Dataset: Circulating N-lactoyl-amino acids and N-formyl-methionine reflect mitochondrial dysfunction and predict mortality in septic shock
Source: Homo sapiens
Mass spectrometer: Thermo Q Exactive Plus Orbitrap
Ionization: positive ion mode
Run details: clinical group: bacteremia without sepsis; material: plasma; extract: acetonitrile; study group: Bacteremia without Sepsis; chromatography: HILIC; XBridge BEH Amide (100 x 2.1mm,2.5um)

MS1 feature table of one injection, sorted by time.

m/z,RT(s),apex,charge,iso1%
160.076,218,1.4e5,-,-
873.075,218,1.2e5,-,-
341.044,218,1.2e5,-,-
418.553,218,9.7e4,-,-
392.050,218,7.0e4,-,-
468.223,218,6.6e4,-,-
113.071,218,5.6e4,-,-
604.064,218,4.3e4,-,-
110.035,218,4.2e4,-,-
369.129,218,4.2e4,-,-
552.559,218,3.8e4,-,-
342.044,219,1.1e6,-,-
414.300,219,1.1e6,1,28
91.054,219,6.6e5,-,-
554.057,219,4.0e5,1,46
79.228,219,2.8e5,-,-
157.072,219,2.5e5,-,-
478.197,219,1.7e5,-,-
445.054,219,1.6e5,-,-
226.107,219,1.6e5,-,-
332.243,219,1.2e5,-,-
285.006,219,1.1e5,-,-
464.300,219,1.1e5,-,-
653.354,219,1.1e5,-,-
283.008,219,1.1e5,-,-
419.552,219,8.8e4,-,-
225.123,219,8.2e4,-,-
254.102,219,7.9e4,-,-
88.063,219,6.9e4,-,-
443.057,219,6.3e4,-,-
420.550,219,6.2e4,-,-
127.061,219,4.8e4,-,-
713.131,219,4.3e4,-,-
551.561,219,4.1e4,-,-
100.051,220,8.7e5,-,-
552.060,220,5.3e5,-,-
395.047,220,5.2e5,-,-
171.076,220,3.0e5,-,-
232.043,220,1.7e5,-,-
219.113,220,1.7e5,-,-
207.113,220,1.7e5,-,-
148.043,220,1.5e5,-,-
875.072,220,1.3e5,1,71
452.044,220,1.2e5,-,-
158.154,220,9.8e4,-,-
664.058,220,7.7e4,-,-
141.999,220,7.6e4,-,-
234.040,220,7.3e4,-,-
549.064,220,6.9e4,-,-
312.547,220,6.7e4,-,-
220.097,220,6.6e4,-,-
712.567,220,5.6e4,-,-
714.565,220,5.4e4,-,-
553.557,220,5.0e4,-,-
140.046,220,4.8e4,-,-
196.067,220,4.3e4,-,-
471.556,220,4.2e4,-,-
499.056,222,1.1e6,-,-
147.076,222,1.1e6,-,-
391.053,222,1.1e6,-,-
177.043,222,1.0e6,-,-
393.050,222,1.0e6,-,-
136.076,222,9.6e5,-,-
179.041,222,9.5e5,-,-
497.059,222,9.3e5,-,-
501.053,222,8.9e5,-,-
199.083,222,8.7e5,1,9
285.047,222,8.2e5,-,-
442.059,222,7.3e5,-,-
181.072,222,7.2e5,1,9
707.076,222,5.9e5,-,-
287.044,222,5.0e5,-,-
450.048,222,5.0e5,-,-
266.116,222,4.8e5,-,-
503.051,222,4.8e5,-,-
283.050,222,4.8e5,-,-
95.013,222,4.8e5,-,-
389.056,222,4.7e5,-,-
553.058,222,4.2e5,-,-
721.055,222,3.8e5,-,-
114.055,222,3.5e5,-,-
495.062,222,3.4e5,-,-
83.060,222,3.0e5,-,-
124.039,222,2.8e5,-,-
344.041,222,2.7e5,-,-
159.076,222,2.5e5,-,-
304.129,222,2.5e5,-,-
79.006,222,2.4e5,-,-
660.063,222,2.2e5,-,-
101.071,222,2.2e5,-,-
79.450,222,2.2e5,-,-
605.062,222,2.0e5,1,43
113.107,222,1.9e5,-,-
92.057,222,1.8e5,-,-
99.055,222,1.8e5,-,-
289.041,222,1.8e5,-,-
658.066,222,1.8e5,-,-
397.044,222,1.8e5,-,-
454.207,222,1.7e5,-,-
102.055,222,1.6e5,-,-
152.034,222,1.6e5,-,-
412.306,222,1.5e5,-,-
158.081,222,1.5e5,-,-
662.060,222,1.4e5,-,-
603.064,222,1.4e5,-,-
98.060,222,1.4e5,-,-
100.039,222,1.4e5,-,-
447.051,222,1.4e5,-,-
609.056,222,1.4e5,-,-
230.046,222,1.3e5,-,-
874.074,222,1.3e5,-,-
505.048,222,1.2e5,-,-
872.076,222,1.2e5,-,-
190.097,222,1.2e5,-,-
192.065,222,1.2e5,-,-
656.069,222,1.2e5,-,-
319.165,222,1.1e5,-,-
337.051,222,1.1e5,-,-
79.672,222,1.1e5,-,-
78.784,222,1.1e5,-,-
292.158,222,1.1e5,-,-
871.077,222,1.1e5,-,-
365.550,222,1.0e5,-,-
417.555,222,9.8e4,-,-
723.052,222,8.4e4,-,-
118.050,222,8.0e4,-,-
271.227,222,7.4e4,-,-
145.061,222,7.4e4,-,-
301.139,222,7.4e4,-,-
558.049,222,7.1e4,-,-
131.082,222,6.4e4,-,-
95.024,222,6.2e4,-,-
119.126,222,5.5e4,-,-
364.551,222,5.5e4,-,-
145.032,222,5.4e4,-,-
500.052,222,5.3e4,-,-
548.065,222,4.7e4,-,-
71.037,222,4.3e4,-,-
205.064,222,4.3e4,-,-
137.060,222,4.2e4,-,-
715.128,222,4.1e4,-,-
980.081,222,4.0e4,-,-
127.050,223,6.6e5,1,9
144.066,223,6.5e5,1,11
74.096,223,5.9e5,-,-
224.092,223,4.1e5,-,-
76.039,223,2.8e5,-,-
217.107,223,2.4e5,-,-
190.107,223,2.1e5,-,-
128.045,223,1.9e5,-,-
160.097,223,1.8e5,-,-
141.066,223,1.7e5,-,-
157.061,223,1.6e5,-,-
302.123,223,1.6e5,-,-
182.081,223,1.6e5,-,-
376.124,223,1.6e5,-,-
146.081,223,1.5e5,-,-
165.055,223,1.4e5,-,-
456.332,223,1.4e5,-,-
111.044,223,1.2e5,-,-
166.086,223,1.1e5,-,-
90.055,223,1.0e5,-,-
235.118,223,9.7e4,-,-
126.022,223,9.4e4,-,-
167.107,223,9.3e4,-,-
173.081,223,9.2e4,-,-
311.548,223,9.2e4,-,-
132.066,223,7.7e4,-,-
185.117,223,7.4e4,-,-
108.081,223,7.2e4,-,-
93.065,223,6.8e4,-,-
195.113,223,6.5e4,-,-
178.086,223,6.5e4,-,-
191.081,223,6.1e4,-,-
119.086,223,5.8e4,-,-
174.076,223,5.5e4,-,-
528.316,223,4.8e4,-,-
97.065,223,4.6e4,-,-
168.033,223,4.6e4,-,-
139.075,223,4.6e4,-,-
154.050,223,4.4e4,-,-
214.108,223,4.4e4,-,-
123.092,223,4.3e4,-,-
154.061,223,4.2e4,-,-
183.065,224,5.4e5,-,-
151.039,224,4.3e5,-,-
188.128,224,4.2e5,-,-
239.091,224,2.6e5,-,-
142.123,224,2.3e5,-,-
182.048,224,2.3e5,-,-
153.041,224,2.0e5,-,-
123.055,224,2.0e5,-,-
155.056,224,1.8e5,-,-
138.055,224,1.6e5,-,-
170.970,224,1.6e5,-,-
186.076,224,1.5e5,-,-
153.091,224,1.4e5,-,-
209.081,224,1.4e5,-,-
172.097,224,1.3e5,-,-
124.112,224,1.2e5,-,-
187.071,224,1.2e5,-,-
167.070,224,1.1e5,-,-
500.285,224,1.1e5,-,-
236.095,224,1.1e5,-,-
97.076,224,1.0e5,-,-
168.066,224,1.0e5,-,-
127.075,224,8.8e4,-,-
126.055,224,7.7e4,-,-
155.070,224,6.6e4,-,-
152.107,224,5.5e4,-,-
222.097,224,5.5e4,-,-
204.123,224,5.0e4,-,-
198.087,225,3.3e5,-,-
125.071,225,2.7e5,-,-
255.098,225,2.3e5,-,-
113.060,225,1.1e5,-,-
238.107,225,9.1e4,-,-
160.060,225,8.7e4,-,-
283.154,225,7.7e4,-,-
246.124,225,6.2e4,-,-
102.066,225,6.0e4,-,-
71.060,225,4.9e4,-,-
219.138,225,4.5e4,-,-
156.102,225,4.4e4,-,-
199.144,225,4.3e4,-,-
109.101,225,4.0e4,-,-
140.082,225,3.8e4,-,-
118.068,225,3.8e4,-,-
196.060,226,8.5e5,1,9
430.295,226,8.2e5,1,26
448.305,226,7.3e5,1,28
271.092,226,6.1e5,-,-
483.343,226,5.3e5,1,30
175.071,226,3.5e5,-,-
412.284,226,3.1e5,1,26
268.075,226,2.1e5,-,-
310.176,226,1.4e5,-,-
287.200,226,1.4e5,-,-
361.166,226,1.2e5,-,-
269.190,226,1.2e5,-,-
301.118,226,9.3e4,-,-
229.155,226,7.3e4,-,-
230.102,226,6.1e4,-,-
81.070,226,5.6e4,-,-
371.097,226,4.1e4,-,-
153.127,228,5.5e5,1,10
135.117,228,5.0e5,-,-
347.170,228,5.0e5,1,19
311.149,228,5.0e5,1,17
254.220,228,4.8e5,-,-
184.060,228,3.8e5,-,-
85.028,228,3.6e5,-,-
107.086,228,3.3e5,-,-
258.170,228,3.3e5,1,15
414.053,228,2.8e5,-,-
286.140,228,2.6e5,-,-
150.113,228,2.5e5,-,-
316.087,228,2.1e5,-,-
323.171,228,1.9e5,-,-
329.159,228,1.8e5,-,-
256.224,228,1.6e5,-,-
488.298,228,1.3e5,-,-
392.228,228,1.3e5,-,-
166.050,228,1.2e5,-,-
95.086,228,1.2e5,-,-
269.059,228,1.1e5,-,-
187.096,228,1.0e5,-,-
511.374,228,1.0e5,-,-
93.070,228,8.7e4,-,-
201.087,228,7.4e4,-,-
317.056,228,7.0e4,-,-
137.133,228,7.0e4,-,-
324.146,228,6.9e4,-,-
210.076,228,6.6e4,-,-
293.138,228,6.0e4,-,-
125.023,228,5.6e4,-,-
253.128,228,5.5e4,-,-
105.070,228,5.4e4,-,-
279.159,228,5.1e4,-,-
141.018,228,5.1e4,-,-
93.021,228,4.6e4,-,-
247.168,228,4.2e4,-,-
114.091,229,4.2e5,-,-
244.066,229,3.5e5,-,-
180.102,229,3.0e5,1,10
128.071,229,2.4e5,-,-
299.139,229,1.8e5,1,18
186.113,229,1.5e5,-,-
251.075,229,9.6e4,-,-
369.152,229,9.6e4,-,-
243.069,229,9.6e4,-,-
252.125,229,9.0e4,-,-
450.176,229,8.8e4,-,-
120.044,229,8.0e4,-,-
221.092,229,6.7e4,-,-
174.113,229,6.1e4,-,-
314.779,229,6.1e4,-,-
315.090,229,5.6e4,-,-
239.106,229,5.4e4,-,-
227.039,229,4.6e4,-,-
145.050,229,4.4e4,-,-
218.102,229,4.2e4,-,-
200.092,229,4.2e4,-,-
393.222,229,4.0e4,-,-
786.600,229,3.7e4,-,-
146.118,230,6.3e5,-,-
100.112,230,4.1e5,1,7
266.139,230,3.6e5,1,20
231.134,230,2.5e5,-,-
337.142,230,2.5e5,1,16
100.022,230,2.0e5,-,-
274.119,230,1.7e5,-,-
302.196,230,1.6e5,1,17
229.118,230,1.6e5,-,-
212.113,230,1.3e5,-,-
408.180,230,9.5e4,-,-
256.821,230,9.5e4,-,-
444.223,230,8.9e4,-,-
203.081,230,8.4e4,-,-
180.087,230,8.4e4,-,-
254.824,230,7.7e4,-,-
277.209,230,6.8e4,-,-
157.076,230,6.6e4,-,-
112.039,230,5.8e4,-,-
364.142,230,5.6e4,-,-
173.092,230,5.3e4,-,-
275.095,230,5.2e4,-,-
258.818,230,4.6e4,-,-
538.148,230,4.4e4,-,-
198.051,230,4.2e4,-,-
250.988,230,4.1e4,-,-
202.050,230,4.1e4,-,-
270.134,230,3.8e4,-,-
631.803,231,1.1e6,1,13
162.055,231,9.1e5,1,9
269.138,231,3.8e5,-,-
118.065,231,1.8e5,-,-
206.118,231,1.3e5,-,-
530.332,231,1.2e5,-,-
137.046,233,7.9e5,-,-
80.948,233,7.8e5,-,-
257.226,233,7.5e5,1,21
298.115,233,3.6e5,-,-
271.075,233,3.4e5,-,-
672.830,233,2.9e5,1,16
659.835,233,2.7e5,1,13
96.922,233,2.2e5,-,-
170.081,233,2.1e5,-,-
166.072,233,2.1e5,-,-
269.088,233,1.7e5,-,-
360.069,233,1.4e5,-,-
287.100,233,1.3e5,-,-
535.288,233,1.3e5,-,-
89.035,233,1.2e5,-,-
196.865,233,1.1e5,-,-
209.117,233,9.3e4,-,-
292.970,233,8.5e4,-,-
249.021,233,7.6e4,-,-
134.060,233,7.0e4,-,-
188.092,233,6.2e4,-,-
112.896,233,6.1e4,-,-
345.003,233,5.8e4,-,-
222.076,233,5.2e4,-,-
235.133,233,4.6e4,-,-
207.138,233,4.4e4,-,-
636.759,233,4.3e4,-,-
352.103,233,4.2e4,-,-
139.025,233,3.8e4,-,-
716.025,233,3.6e4,-,-
82.945,234,3.1e5,-,-
173.129,234,2.8e5,1,9
217.068,234,2.4e5,-,-
162.058,234,1.9e5,-,-
198.862,234,1.2e5,-,-
145.032,234,1.2e5,-,-
138.907,234,1.1e5,-,-
162.076,234,8.3e4,-,-
343.006,234,8.2e4,-,-
98.919,234,6.9e4,-,-
140.904,234,6.9e4,-,-
291.069,234,5.9e4,-,-
88.022,234,5.3e4,-,-
189.087,234,4.9e4,-,-
718.022,234,4.8e4,-,-
291.119,234,4.5e4,-,-
720.019,234,4.3e4,-,-
263.139,234,3.8e4,-,-
134.027,235,1.2e5,-,-
171.063,235,8.2e4,-,-
263.103,235,7.9e4,-,-
430.316,235,5.9e4,-,-
237.087,235,3.9e4,-,-
219.084,236,7.2e5,1,8
313.101,236,7.5e4,-,-
224.128,236,6.1e4,-,-
197.030,236,5.6e4,-,-
224.074,236,5.4e4,-,-
300.181,236,5.2e4,-,-
172.133,236,4.4e4,-,-
197.092,236,4.2e4,-,-
